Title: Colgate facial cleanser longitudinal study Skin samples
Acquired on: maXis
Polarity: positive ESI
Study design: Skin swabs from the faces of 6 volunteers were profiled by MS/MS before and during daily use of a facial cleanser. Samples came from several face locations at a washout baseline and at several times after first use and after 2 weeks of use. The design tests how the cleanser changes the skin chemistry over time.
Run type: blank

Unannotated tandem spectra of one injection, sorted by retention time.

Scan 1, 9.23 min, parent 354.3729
102.092	26
123.114	11
143.105	16
155.120	6
161.098	27
165.098	15
213.135	13
239.154	16
241.073	15
273.172	15
335.186	14
337.238	12
338.235	16
352.217	18
354.371	100

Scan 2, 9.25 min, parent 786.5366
117.092	27
119.108	11
123.091	17
124.088	100
125.083	45
157.124	12
175.134	17
207.131	18
277.214	14
417.291	11
470.399	15
495.274	18
551.322	15
552.332	19
607.383	21
663.446	35
664.458	34
786.545	34

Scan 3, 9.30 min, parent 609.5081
97.062	4
109.066	4
118.094	3
136.114	4
137.099	4
185.117	4
187.155	5
197.121	4
239.158	4
257.178	6
281.252	4
382.398	4
411.369	5
439.348	3
592.467	3
607.436	4
607.511	5
609.500	100

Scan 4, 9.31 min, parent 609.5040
97.065	4
117.087	4
125.095	4
127.082	3
165.130	3
169.121	4
201.171	3
249.192	3
257.170	4
259.174	4
266.172	3
333.250	8
351.249	4
411.361	5
526.488	4
607.462	4
607.534	4
609.505	100

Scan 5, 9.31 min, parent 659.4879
87.048	30
175.141	22
177.109	21
201.167	27
265.131	21
281.246	20
300.290	21
383.130	36
401.233	31
403.249	60
405.256	26
439.189	21
495.267	19
590.477	23
657.444	23
657.496	30
657.607	22
659.481	100

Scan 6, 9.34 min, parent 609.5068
95.086	4
107.087	6
166.134	5
207.139	4
217.134	4
237.160	4
255.232	4
256.278	5
259.166	5
269.237	4
281.251	5
315.228	4
334.234	4
423.362	7
592.598	5
593.620	6
607.510	10
609.509	100

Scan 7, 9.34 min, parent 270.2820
149.059	16
151.112	19
167.100	23
179.099	12
205.198	26
209.120	11
212.129	15
251.155	14
252.126	13
253.209	12
270.281	100

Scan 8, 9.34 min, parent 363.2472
97.063	49
107.087	40
124.090	39
135.119	56
151.110	37
171.114	46
175.111	42
185.133	36
195.119	56
196.136	39
201.132	43
207.136	51
209.137	36
235.170	41
249.143	40
327.226	61
361.147	100
361.233	45

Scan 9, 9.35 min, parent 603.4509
84.077	9
109.104	7
125.130	7
128.078	6
151.149	7
159.108	7
192.110	7
227.200	8
255.232	20
269.251	9
280.258	6
283.260	11
319.186	100
320.194	7
347.208	9
375.312	7
601.453	7
603.458	44

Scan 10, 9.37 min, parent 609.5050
111.078	7
124.087	6
159.119	9
202.132	6
221.150	6
227.204	6
237.127	8
286.213	6
305.252	7
310.313	7
343.354	6
535.510	6
589.508	8
591.476	6
606.488	8
607.449	7
607.517	26
609.502	100

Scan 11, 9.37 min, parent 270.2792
99.041	10
123.036	11
141.089	9
177.127	8
228.113	8
230.126	9
252.185	10
253.105	5
270.275	100

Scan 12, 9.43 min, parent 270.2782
173.136	21
175.114	13
243.241	15
270.281	100
